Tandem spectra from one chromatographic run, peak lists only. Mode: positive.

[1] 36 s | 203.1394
m/z	Rel. Int.
132.103	100
203.141	54
157.135	28
88.025	16
162.002	15
124.074	14
144.034	14
201.068	12
185.114	12
83.083	11
86.099	10
193.997	9
112.078	9
131.073	9
157.062	9
178.015	8
162.989	6
180.046	5

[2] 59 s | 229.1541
m/z	Rel. Int.
116.070	100
229.152	76
86.094	68
169.035	16
161.022	12
221.797	10
182.040	9
123.043	8
185.985	8
119.016	7
210.922	7
97.990	6
163.931	5
183.994	5

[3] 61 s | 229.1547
m/z	Rel. Int.
229.156	100
116.070	28
86.095	22
218.087	9
188.038	8
205.127	8
212.032	6
114.046	6
160.042	6
91.050	5
164.987	5
127.008	5
184.063	5
152.106	5
194.079	5
159.064	5
95.047	4
227.072	4
204.966	4
118.966	3
210.038	3

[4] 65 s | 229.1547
m/z	Rel. Int.
229.156	100
116.070	34
86.095	22
87.097	12
117.073	10
189.021	10
171.071	7
217.077	7
146.954	5
217.970	5
183.068	5
207.965	5
181.992	5
186.008	5
200.034	5
205.999	4
223.064	4
132.114	4
164.082	3
227.022	3

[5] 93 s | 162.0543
m/z	Rel. Int.
162.056	100
134.056	11
117.054	9
138.044	8
91.055	8
147.013	8
110.056	7
116.059	7
135.062	7
95.009	6
97.992	5
99.041	4
126.033	3

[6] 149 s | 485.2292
m/z	Rel. Int.
423.227	100
424.232	23
180.102	17
467.216	10
425.232	8
439.216	7
485.227	7
294.144	6
295.156	6
181.110	6
296.163	5
363.202	4
350.197	4
408.209	3
238.119	3
271.182	3
349.185	3
182.115	3
252.125	3
122.097	3
198.094	2
225.116	2

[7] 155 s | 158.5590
m/z	Rel. Int.
137.084	100
137.016	47
109.088	18
108.079	17
94.064	9
113.993	5
138.084	5
99.044	4
138.022	4
81.069	3
86.095	3
132.081	3
93.041	3
122.058	3
137.056	3
114.091	2

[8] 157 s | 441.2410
m/z	Rel. Int.
441.244	100
183.147	44
383.191	35
86.096	33
247.141	24
151.073	23
164.062	23
212.145	23
215.136	19
302.114	19
177.034	19
133.084	17
287.176	15
300.235	15
121.011	15
140.065	15
141.027	15
143.065	15
335.654	15
175.043	14
316.145	14
188.095	14

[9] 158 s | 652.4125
m/z	Rel. Int.
89.058	100
133.087	82
141.068	72
164.070	71
635.399	71
652.414	71
136.075	70
177.118	64
155.119	62
347.158	62
84.080	60
263.079	60
226.122	53
181.101	46
143.078	43
279.105	43
545.027	42
130.084	40
182.083	40
230.137	39
491.132	38
636.401	38

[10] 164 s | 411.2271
m/z	Rel. Int.
411.228	100
165.078	90
164.070	38
146.062	12
166.082	7
246.146	4
118.066	4
148.071	3
151.062	3
409.182	3
397.216	3
393.221	3
147.065	3
186.129	3
137.053	3
131.048	3
149.045	2
119.066	2
167.094	2
188.100	2

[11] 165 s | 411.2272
m/z	Rel. Int.
411.228	100
165.077	31
164.070	13
166.082	3
246.148	3
146.058	3
393.219	2
397.214	1
391.216	1
149.048	1
148.074	1
132.044	1
137.061	1

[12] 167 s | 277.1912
m/z	Rel. Int.
277.192	100
260.166	81
262.158	30
151.075	26
215.086	23
216.093	21
177.092	19
234.136	13
165.090	12
218.120	11
261.170	8
202.084	8
122.097	6
150.066	6
231.117	6
233.151	6
191.087	6
219.116	5
179.108	4
217.115	4
147.075	4
96.081	4

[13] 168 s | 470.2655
m/z	Rel. Int.
470.265	100
345.180	37
344.176	13
285.157	11
211.120	10
197.105	9
166.084	9
468.247	8
271.143	7
272.147	6
346.184	6
83.086	5
213.134	4
126.087	4
343.165	4
227.153	4
194.080	3
330.156	3
210.113	3
182.084	3
212.130	3
225.139	3

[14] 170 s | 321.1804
m/z	Rel. Int.
168.102	100
303.170	80
321.182	71
178.086	56
196.096	56
275.175	39
150.091	36
293.186	35
108.080	26
126.091	22
136.074	21
169.105	16
166.084	15
304.172	14
194.079	13
148.075	11
83.086	10
301.157	8
294.194	8
276.178	6
319.171	6
291.172	6

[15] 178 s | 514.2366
m/z	Rel. Int.
164.016	100
514.237	74
277.190	26
238.050	23
196.044	17
239.060	14
165.022	13
165.091	12
299.095	9
127.106	9
178.031	9
208.056	9
148.043	8
166.006	8
166.025	8
217.182	8
146.090	8
179.048	8
134.024	8
158.097	7
246.156	7
388.226	7

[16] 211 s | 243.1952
m/z	Rel. Int.
183.176	100
165.165	56
189.161	30
227.196	19
184.177	15
240.117	13
230.108	12
204.108	11
123.129	10
165.140	10
115.110	9
82.063	9
179.002	9
207.177	9
109.106	8
232.121	8
205.051	8
95.088	8
133.103	7
241.023	7
217.078	7
233.126	7

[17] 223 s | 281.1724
m/z	Rel. Int.
281.169	100
212.120	11
260.102	10
249.130	9
263.158	9
249.162	8
195.173	8
230.071	7
218.162	6
219.171	6
124.075	5
205.092	5

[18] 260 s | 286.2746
m/z	Rel. Int.
286.276	100
268.261	14
270.283	11
240.267	8
257.268	4
267.157	4
256.260	4
189.025	4
283.333	4
238.249	4
81.072	4
259.134	4
86.089	3
225.224	3
156.079	3
169.103	3
195.173	3
263.089	3
227.126	3
254.117	3
176.006	3
177.001	3

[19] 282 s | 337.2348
m/z	Rel. Int.
337.234	100
285.220	9
335.080	9
277.230	8
145.101	8
219.138	7
161.132	7
185.051	7
255.057	6
335.307	6
303.252	6
224.121	5
275.236	4
229.196	4
312.175	3

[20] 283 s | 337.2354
m/z	Rel. Int.
337.237	100
112.081	15
302.069	14
239.155	12
177.134	11
317.304	11
131.085	10
308.254	8
149.093	7
166.042	7
277.157	7
149.016	5

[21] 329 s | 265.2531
m/z	Rel. Int.
265.254	100
247.241	55
83.084	36
97.100	25
81.069	24
163.148	20
79.053	19
123.115	17
95.084	15
97.063	14
109.103	14
121.101	14
107.085	13
135.121	12
149.129	12
111.115	11
165.163	11
248.244	9
125.097	7
137.130	7
111.082	7
181.159	7

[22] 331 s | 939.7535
m/z	Rel. Int.
339.221	100
357.231	94
639.486	81
375.241	35
640.488	33
358.235	21
340.225	17
321.206	16
345.236	10
376.243	8
641.496	7
322.216	5
359.235	3
341.219	3
355.214	2

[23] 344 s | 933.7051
m/z	Rel. Int.
355.214	100
635.458	87
373.227	55
636.455	35
343.221	34
337.207	23
356.221	17
374.223	7
635.377	6
357.229	6
373.275	4
225.113	4
631.187	3
637.474	3
302.201	3
338.199	3
344.235	3
503.424	3
121.103	3
377.216	3
437.264	3
603.360	3

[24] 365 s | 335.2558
m/z	Rel. Int.
335.260	100
97.099	8
264.865	6
206.183	5
148.087	5
306.284	5

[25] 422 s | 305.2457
m/z	Rel. Int.
305.246	100
195.143	4
271.252	4
151.146	3
289.261	3
270.066	3
177.172	3
81.033	3
131.085	3
95.082	2
150.134	2
109.088	2
167.108	2
84.080	2
303.225	2
165.176	2
179.179	2
201.165	2
173.123	2
187.059	2
202.091	2
189.164	2

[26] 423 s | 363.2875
m/z	Rel. Int.
363.286	100
107.085	16
314.272	14
361.270	9
361.103	8
197.153	7
331.216	7
361.298	6
318.268	6
347.347	4

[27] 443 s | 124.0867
m/z	Rel. Int.
124.084	100
83.063	12

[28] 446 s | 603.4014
m/z	Rel. Int.
603.404	100
397.271	16
229.121	5
398.273	2
160.093	2
133.101	1
359.300	1
358.280	1
359.283	1
601.480	1
255.152	1
183.122	1
600.463	1
357.273	1
584.433	1
127.084	1
145.095	1
171.113	1
445.310	1
167.080	1
175.105	1
132.088	1

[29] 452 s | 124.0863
m/z	Rel. Int.
124.085	100
95.052	8

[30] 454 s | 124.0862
m/z	Rel. Int.
124.085	100
106.014	15

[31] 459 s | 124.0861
m/z	Rel. Int.
124.086	100
123.091	20
123.966	10
124.047	10
124.029	4

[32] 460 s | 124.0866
m/z	Rel. Int.
124.086	100
124.036	14
123.092	9
124.110	7
123.963	5

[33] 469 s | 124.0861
m/z	Rel. Int.
124.086	100
83.066	6

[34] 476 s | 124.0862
m/z	Rel. Int.
124.086	100
83.057	4

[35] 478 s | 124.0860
m/z	Rel. Int.
124.087	100
123.090	25

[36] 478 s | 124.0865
m/z	Rel. Int.
124.087	100
84.055	7

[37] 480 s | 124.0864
m/z	Rel. Int.
124.086	100
83.063	19

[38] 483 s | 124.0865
m/z	Rel. Int.
124.085	100
83.059	3

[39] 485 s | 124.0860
m/z	Rel. Int.
124.086	100
123.966	13
124.036	9
123.096	6
123.072	5

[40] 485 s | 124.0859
m/z	Rel. Int.
124.086	100
107.056	7

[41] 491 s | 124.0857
m/z	Rel. Int.
124.086	100
112.041	4

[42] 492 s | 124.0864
m/z	Rel. Int.
124.086	100
107.028	3

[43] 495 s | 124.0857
m/z	Rel. Int.
124.085	100
85.039	6

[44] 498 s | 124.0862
m/z	Rel. Int.
124.087	100
83.060	16

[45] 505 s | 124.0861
m/z	Rel. Int.
124.086	100
79.054	6

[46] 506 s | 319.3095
m/z	Rel. Int.
319.314	100
123.090	15
304.289	15
249.113	11
134.083	10
135.070	9
317.097	9
137.115	8
261.223	8
135.095	7
277.267	7
276.910	7
205.176	6

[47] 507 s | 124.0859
m/z	Rel. Int.
124.085	100
83.056	10

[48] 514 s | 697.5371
m/z	Rel. Int.
697.538	100
414.300	62
339.269	32
695.519	31
415.304	30
321.261	15
323.253	12
553.538	11
147.115	10
694.569	9
173.129	7
130.047	7
252.152	7
694.530	7
159.115	7
109.103	6
187.150	6
201.164	6
416.294	6
134.104	6
215.173	6
189.124	6

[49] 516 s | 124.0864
m/z	Rel. Int.
124.085	100
83.066	9

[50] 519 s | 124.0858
m/z	Rel. Int.
124.085	100
83.061	7
108.067	6
107.057	4

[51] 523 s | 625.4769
m/z	Rel. Int.
625.481	100
623.470	20
237.238	12
264.269	12
105.029	9
236.241	9
622.433	8
247.133	7
499.461	7
605.604	7
128.105	6
219.135	6
589.518	6
309.285	6
147.953	6
303.228	6
176.121	5
289.953	5
588.577	5
137.124	5
243.176	5
271.207	5

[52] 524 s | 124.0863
m/z	Rel. Int.
124.086	100
96.078	4

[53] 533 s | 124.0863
m/z	Rel. Int.
124.085	100
107.061	8

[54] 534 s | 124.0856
m/z	Rel. Int.
124.085	100
83.061	7

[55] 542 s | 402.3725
m/z	Rel. Int.
402.375	100
105.071	11
133.100	11
201.156	11
149.134	10
119.081	8
109.105	8
370.350	8
269.135	7
273.255	7
201.180	7
123.116	7
400.706	6
362.988	6
150.837	6
230.188	6
259.211	6
93.068	5
369.332	5
147.106	5
400.324	4

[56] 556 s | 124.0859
m/z	Rel. Int.
124.087	100
107.061	6

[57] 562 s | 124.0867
m/z	Rel. Int.
124.086	100
83.060	14

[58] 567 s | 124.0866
m/z	Rel. Int.
124.088	100
123.093	26
124.038	13
124.053	13

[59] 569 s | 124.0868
m/z	Rel. Int.
124.087	100
123.094	10
124.039	5
123.967	4

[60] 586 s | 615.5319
m/z	Rel. Int.
615.531	100
333.276	3
312.289	2
611.499	2
250.245	2
613.524	2
613.470	1
612.917	1
613.332	1
437.356	1
137.066	1
266.151	1
287.008	1
555.421	1
181.078	1
211.085	1
351.148	1
186.020	1
332.216	1
612.256	1
151.112	1
283.295	1

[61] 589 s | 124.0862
m/z	Rel. Int.
124.087	100
83.054	3

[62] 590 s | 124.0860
m/z	Rel. Int.
124.085	100
83.060	12
82.936	5
84.054	5

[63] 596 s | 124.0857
m/z	Rel. Int.
124.085	100
107.056	5
84.052	3
83.056	1

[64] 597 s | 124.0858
m/z	Rel. Int.
124.086	100
83.059	12
108.057	4
122.098	4

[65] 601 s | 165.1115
m/z	Rel. Int.
165.112	100
123.090	14
124.085	14
148.083	9
83.059	8
147.090	6
120.061	6
109.076	6
120.080	5
107.050	5

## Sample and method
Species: Homo sapiens
Acquired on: maXis
Method: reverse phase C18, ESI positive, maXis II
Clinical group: liver cirrhosis
Extract: methanol-water (1:1)
Material: feces
Project: twin study
